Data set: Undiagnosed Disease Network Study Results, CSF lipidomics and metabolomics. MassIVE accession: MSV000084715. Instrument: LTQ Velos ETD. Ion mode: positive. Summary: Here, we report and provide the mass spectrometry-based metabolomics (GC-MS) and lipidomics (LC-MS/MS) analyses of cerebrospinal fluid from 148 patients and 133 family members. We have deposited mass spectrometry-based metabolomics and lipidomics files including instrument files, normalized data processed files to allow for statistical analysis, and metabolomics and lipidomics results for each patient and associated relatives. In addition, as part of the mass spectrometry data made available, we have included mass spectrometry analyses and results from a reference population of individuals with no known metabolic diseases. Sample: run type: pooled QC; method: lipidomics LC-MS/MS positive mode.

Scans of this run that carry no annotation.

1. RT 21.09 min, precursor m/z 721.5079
184.111: 100 / 185.070: 90 / 211.115: 6 / 217.957: 6
255.253: 34 / 256.317: 35 / 267.257: 8 / 269.244: 23
279.213: 20 / 310.350: 12 / 368.960: 6 / 376.410: 23
397.348: 11 / 437.016: 17 / 480.497: 16 / 481.331: 10
482.352: 17 / 484.286: 15 / 493.661: 6 / 517.557: 16
521.527: 16 / 544.854: 27 / 551.789: 28 / 574.615: 11
575.525: 22 / 596.674: 16 / 597.701: 17 / 620.515: 21
637.129: 16 / 648.159: 7 / 661.517: 72 / 673.085: 36
694.690: 12 / 704.833: 10

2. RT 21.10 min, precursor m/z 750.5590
125.000: 5 / 184.074: 100 / 185.077: 18 / 186.077: 5

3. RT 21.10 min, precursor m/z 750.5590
184.036: 100 / 185.124: 16 / 186.098: 5 / 386.305: 3
390.355: 3 / 442.430: 4 / 478.422: 10 / 493.536: 4
496.262: 5 / 511.543: 5 / 523.720: 4 / 525.624: 4
591.178: 5 / 592.365: 5 / 608.725: 5 / 609.682: 10
614.452: 4 / 623.667: 4 / 625.684: 15 / 626.740: 11
663.535: 23 / 664.744: 14 / 665.692: 5 / 668.546: 4
686.534: 5 / 687.512: 3 / 691.646: 13 / 692.609: 8
693.895: 6 / 702.483: 4 / 707.515: 7 / 715.671: 7
731.802: 7 / 732.601: 27 / 733.382: 11 / 741.683: 10

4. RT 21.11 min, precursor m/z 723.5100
309.337: 7 / 310.110: 4 / 311.294: 3 / 319.979: 3
389.090: 3 / 417.445: 3 / 425.523: 4 / 439.438: 3
469.200: 3 / 574.157: 3 / 593.403: 6 / 598.677: 3
599.515: 23 / 608.555: 7 / 625.542: 8 / 633.595: 8
635.440: 5 / 637.843: 3 / 639.147: 5 / 641.201: 3
649.466: 3 / 662.678: 8 / 663.534: 61 / 664.485: 84
665.591: 10 / 679.269: 5 / 680.669: 12 / 687.346: 6
688.386: 6 / 693.215: 3 / 694.165: 4 / 704.370: 4
705.509: 91 / 706.545: 66 / 715.000: 4 / 723.511: 100

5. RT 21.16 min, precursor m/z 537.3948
281.322: 36 / 282.262: 6 / 299.302: 11 / 519.470: 4
537.401: 100

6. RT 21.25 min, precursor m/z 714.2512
207.046: 6 / 237.081: 100 / 311.111: 17 / 355.059: 9
371.058: 13 / 385.102: 6 / 445.087: 9 / 459.097: 7
607.186: 3

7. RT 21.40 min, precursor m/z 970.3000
237.066: 6 / 355.118: 6 / 356.123: 3 / 357.099: 5
429.108: 13 / 430.124: 8 / 431.084: 10 / 579.100: 4
652.409: 4 / 653.172: 8 / 670.780: 4 / 874.158: 4
875.164: 17 / 920.755: 31 / 921.363: 100

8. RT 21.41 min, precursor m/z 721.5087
183.996: 100 / 185.070: 9 / 636.355: 3 / 660.999: 3
661.606: 7 / 703.397: 10 / 704.513: 6

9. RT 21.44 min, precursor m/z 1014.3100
267.043: 3 / 281.044: 11 / 282.044: 3 / 283.072: 6
299.118: 3 / 340.987: 8 / 342.029: 3 / 343.042: 4
355.102: 23 / 356.093: 9 / 357.075: 12 / 371.147: 9
372.128: 4 / 373.128: 3 / 429.091: 40 / 430.106: 21
431.103: 25 / 445.122: 6 / 446.172: 5 / 447.198: 5
503.067: 31 / 504.118: 24 / 505.102: 30 / 519.237: 4
520.132: 4 / 727.213: 4 / 949.187: 4 / 963.404: 6
964.490: 36 / 965.298: 100 / 979.269: 27

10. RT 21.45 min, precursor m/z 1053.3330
411.201: 6 / 464.199: 4 / 612.196: 4 / 688.863: 10
707.208: 11 / 766.747: 11 / 768.607: 30 / 814.554: 12
828.628: 14 / 859.173: 4 / 860.065: 10 / 878.589: 13
904.839: 15 / 909.551: 13 / 910.728: 8 / 937.471: 9
951.627: 30 / 956.706: 9 / 959.233: 5 / 968.544: 4
969.721: 22 / 972.303: 5 / 994.660: 100 / 995.782: 4
996.551: 8 / 1004.648: 21 / 1009.884: 6 / 1010.641: 6
1016.446: 7 / 1019.397: 20 / 1036.645: 16 / 1037.523: 16

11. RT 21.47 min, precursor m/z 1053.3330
260.143: 17 / 325.357: 21 / 506.856: 51 / 560.567: 9
611.499: 14 / 710.546: 14 / 713.163: 37 / 732.723: 9
769.617: 38 / 784.842: 11 / 801.431: 13 / 807.638: 10
822.534: 15 / 834.707: 48 / 836.665: 27 / 842.794: 13
920.128: 29 / 927.008: 28 / 932.706: 12 / 958.322: 36
966.518: 25 / 968.098: 100 / 977.890: 12 / 984.598: 12
985.567: 35 / 990.473: 11 / 993.514: 40 / 1003.204: 22
1004.456: 54 / 1006.584: 25 / 1010.847: 14 / 1014.517: 18
1015.834: 12 / 1018.093: 10 / 1035.611: 87 / 1036.823: 87

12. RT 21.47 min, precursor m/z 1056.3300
539.423: 53 / 549.213: 18 / 686.605: 32 / 723.379: 6
750.495: 32 / 768.760: 42 / 777.762: 27 / 814.570: 11
830.518: 22 / 844.566: 41 / 882.700: 44 / 971.306: 100
991.762: 47 / 998.783: 28 / 1006.679: 34 / 1019.611: 16
1021.788: 20 / 1027.186: 19 / 1038.761: 53

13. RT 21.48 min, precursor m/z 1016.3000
100.109: 16 / 121.104: 14 / 143.941: 14 / 173.199: 14
204.855: 14 / 223.064: 15 / 237.080: 81 / 238.079: 35
239.077: 34 / 267.001: 23 / 268.997: 28 / 281.050: 33
282.051: 19 / 285.013: 32 / 299.063: 32 / 333.978: 18
341.019: 47 / 342.020: 29 / 343.017: 34 / 344.018: 21
346.959: 16 / 355.070: 49 / 356.073: 51 / 357.068: 100
358.069: 29 / 359.032: 21 / 360.030: 21 / 361.028: 20
450.698: 15 / 560.429: 15 / 649.245: 16 / 669.022: 15
775.088: 14 / 814.559: 13 / 866.022: 17 / 996.198: 15

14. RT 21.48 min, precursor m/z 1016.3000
281.116: 6 / 282.089: 5 / 283.116: 9 / 355.055: 11
356.026: 8 / 357.048: 11 / 358.182: 6 / 371.264: 3
373.121: 5 / 429.055: 17 / 430.116: 18 / 431.030: 32
432.050: 11 / 433.052: 7 / 446.051: 4 / 447.164: 4
503.049: 8 / 504.102: 12 / 505.105: 33 / 506.072: 14
507.044: 13 / 727.241: 4 / 729.144: 3 / 965.311: 8
966.438: 35 / 967.214: 100 / 981.182: 24

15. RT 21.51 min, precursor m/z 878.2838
237.051: 16 / 607.131: 4 / 828.337: 10 / 829.235: 100

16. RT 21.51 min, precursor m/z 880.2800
163.061: 5 / 223.064: 4 / 237.080: 100 / 238.081: 26
239.076: 22 / 311.099: 6

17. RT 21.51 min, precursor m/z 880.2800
237.069: 11 / 238.067: 3 / 830.490: 21 / 831.262: 100

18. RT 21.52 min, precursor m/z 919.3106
310.296: 26 / 409.326: 9 / 471.687: 9 / 487.135: 13
492.205: 9 / 525.333: 10 / 616.345: 10 / 733.678: 12
753.343: 14 / 758.406: 11 / 761.771: 9 / 768.626: 75
769.580: 70 / 777.016: 11 / 794.514: 8 / 798.802: 15
801.940: 8 / 810.395: 9 / 812.415: 19 / 815.372: 11
818.693: 23 / 833.606: 48 / 834.583: 100 / 840.812: 14
846.389: 11 / 858.891: 42 / 859.657: 51 / 860.673: 27
861.663: 38 / 871.479: 10 / 883.313: 9 / 887.633: 8
888.964: 18 / 899.492: 11 / 901.018: 61 / 902.028: 44

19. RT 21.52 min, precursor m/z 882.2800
163.061: 5 / 223.065: 4 / 237.080: 100 / 238.081: 47
239.077: 60 / 240.078: 11 / 241.073: 4 / 311.099: 5
312.099: 4 / 313.097: 5

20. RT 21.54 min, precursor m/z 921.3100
249.162: 15 / 357.215: 20 / 358.204: 9 / 490.344: 29
528.391: 22 / 587.444: 17 / 619.591: 23 / 621.534: 24
706.681: 13 / 725.577: 6 / 727.226: 16 / 751.656: 12
753.822: 6 / 764.020: 9 / 766.544: 6 / 768.618: 28
779.692: 17 / 789.594: 10 / 791.498: 14 / 800.770: 12
801.539: 27 / 805.602: 11 / 817.784: 30 / 819.890: 23
826.460: 29 / 835.706: 21 / 836.707: 19 / 855.727: 30
860.689: 58 / 862.716: 28 / 884.687: 21 / 903.748: 100

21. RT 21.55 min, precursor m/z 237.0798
105.068: 12 / 111.121: 4 / 113.002: 6 / 136.032: 7
138.145: 13 / 159.160: 8 / 162.997: 6 / 165.129: 9
171.220: 5 / 179.204: 7 / 194.053: 5 / 195.221: 12
196.135: 5 / 201.174: 12 / 211.110: 8 / 218.080: 34
219.230: 100

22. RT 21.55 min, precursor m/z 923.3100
205.154: 9 / 283.262: 10 / 309.024: 13 / 371.193: 9
375.101: 9 / 399.268: 11 / 492.521: 38 / 493.337: 13
518.500: 8 / 531.179: 21 / 565.849: 16 / 572.576: 9
573.197: 10 / 591.267: 7 / 622.449: 9 / 645.467: 8
688.099: 12 / 723.345: 12 / 735.703: 8 / 736.673: 27
745.853: 9 / 786.035: 9 / 794.696: 8 / 803.606: 8
820.632: 10 / 822.574: 11 / 838.587: 100 / 861.671: 20
862.789: 37 / 863.636: 29 / 874.143: 23 / 886.678: 21
888.000: 16 / 904.814: 9 / 905.679: 36 / 906.749: 15

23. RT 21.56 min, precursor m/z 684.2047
147.066: 10 / 149.046: 30 / 167.056: 3 / 207.033: 10
221.085: 46 / 222.086: 3 / 223.065: 6 / 225.044: 27
239.096: 12 / 267.000: 11 / 281.052: 19 / 285.011: 19
299.063: 11 / 324.988: 4 / 341.019: 100 / 342.020: 14
355.072: 53 / 356.072: 8 / 359.030: 62 / 360.030: 8
400.986: 17 / 418.997: 4 / 429.091: 25 / 430.091: 5
475.006: 6

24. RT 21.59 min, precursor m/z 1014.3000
267.043: 6 / 281.058: 14 / 282.128: 6 / 283.098: 5
299.143: 3 / 327.054: 3 / 341.098: 8 / 355.176: 25
356.078: 13 / 357.000: 9 / 371.090: 10 / 373.160: 6
429.075: 41 / 430.101: 27 / 431.070: 26 / 445.137: 7
446.215: 4 / 447.228: 7 / 503.085: 28 / 504.058: 18
505.059: 30 / 521.183: 3 / 593.250: 4 / 727.305: 5
743.195: 7 / 919.107: 4 / 949.243: 4 / 957.351: 5
962.976: 5 / 964.109: 22 / 965.198: 100 / 979.235: 35

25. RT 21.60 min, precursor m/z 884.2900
237.093: 4 / 238.042: 3 / 239.086: 6 / 833.532: 4
835.174: 100 / 884.299: 91

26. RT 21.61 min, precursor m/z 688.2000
147.066: 17 / 149.045: 34 / 151.042: 16 / 209.029: 8
221.085: 44 / 222.086: 17 / 223.081: 36 / 225.044: 22
226.044: 10 / 227.040: 17 / 268.997: 10 / 281.053: 11
283.049: 14 / 285.010: 10 / 287.008: 13 / 301.060: 10
341.019: 33 / 342.019: 37 / 343.016: 100 / 344.017: 36
345.014: 38 / 355.071: 18 / 356.072: 22 / 357.069: 62
358.070: 26 / 359.038: 23 / 359.061: 24 / 360.030: 23
361.027: 67 / 362.026: 21 / 363.025: 26 / 402.982: 13
404.983: 9 / 431.089: 28 / 432.088: 19 / 433.086: 27

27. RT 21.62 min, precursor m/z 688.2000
341.040: 4 / 343.015: 11 / 344.023: 6 / 344.986: 6
355.091: 6 / 356.063: 6 / 357.051: 20 / 358.076: 8
359.042: 10 / 429.072: 15 / 430.095: 22 / 431.059: 100
432.094: 55 / 433.077: 78 / 655.273: 3 / 671.016: 4

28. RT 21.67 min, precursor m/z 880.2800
163.061: 4 / 223.065: 3 / 237.080: 100 / 238.080: 24
239.076: 22 / 311.098: 4

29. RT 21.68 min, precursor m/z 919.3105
310.387: 4 / 381.932: 4 / 815.833: 3 / 833.609: 6
834.648: 63 / 859.771: 13 / 860.646: 100 / 861.624: 58
862.713: 6 / 868.503: 4 / 869.706: 4 / 881.586: 3
890.694: 8 / 901.272: 9 / 902.178: 5

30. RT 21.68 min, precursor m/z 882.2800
163.060: 6 / 237.080: 100 / 238.080: 37 / 239.076: 58
240.078: 11 / 311.099: 4 / 313.097: 5

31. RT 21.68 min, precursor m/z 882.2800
237.063: 6 / 238.049: 4 / 239.119: 6 / 832.501: 15
833.324: 100

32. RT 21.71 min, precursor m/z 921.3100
270.330: 8 / 311.292: 25 / 499.204: 9 / 502.373: 15
506.332: 11 / 507.298: 13 / 537.636: 8 / 554.172: 26
607.344: 9 / 636.475: 9 / 637.221: 10 / 653.828: 10
701.671: 11 / 763.687: 13 / 784.450: 22 / 785.670: 42
796.840: 20 / 823.265: 9 / 830.688: 11 / 835.631: 52
836.552: 59 / 859.036: 10 / 860.677: 100 / 861.683: 82
862.712: 97 / 863.557: 26 / 871.995: 24 / 882.230: 9
885.559: 36 / 886.631: 32 / 888.287: 19 / 889.651: 9
902.605: 32 / 903.654: 60 / 904.699: 44 / 913.555: 14

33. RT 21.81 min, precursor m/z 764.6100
184.045: 100 / 185.059: 26 / 186.043: 8

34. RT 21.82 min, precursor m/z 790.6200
125.000: 5 / 184.074: 100 / 185.077: 24 / 186.078: 10

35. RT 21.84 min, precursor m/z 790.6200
184.046: 100 / 185.039: 24 / 186.037: 8

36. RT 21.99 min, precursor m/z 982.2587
147.067: 4 / 149.045: 19 / 207.032: 7 / 223.064: 17
224.066: 5 / 225.043: 16 / 267.000: 30 / 268.000: 11
281.052: 47 / 282.053: 18 / 285.010: 50 / 286.011: 17
299.062: 26 / 300.063: 10 / 341.018: 46 / 342.019: 23
355.070: 100 / 356.072: 57 / 359.030: 31 / 360.030: 15
429.089: 6 / 430.095: 6 / 650.586: 5

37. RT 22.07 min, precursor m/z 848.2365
207.052: 7 / 237.089: 100 / 311.089: 15 / 341.030: 5
355.062: 14 / 371.087: 16 / 385.095: 6 / 429.083: 11
445.114: 17 / 459.107: 7 / 533.145: 6

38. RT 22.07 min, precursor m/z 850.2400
223.064: 3 / 237.080: 100 / 238.081: 25 / 239.076: 23
311.099: 5 / 355.071: 4

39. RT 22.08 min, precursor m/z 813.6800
184.069: 100 / 185.020: 26 / 186.081: 8 / 754.642: 3
795.595: 28 / 796.509: 4

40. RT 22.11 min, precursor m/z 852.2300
223.065: 4 / 237.080: 100 / 238.080: 47 / 239.076: 62
240.078: 12 / 311.099: 4 / 313.096: 4 / 357.068: 4
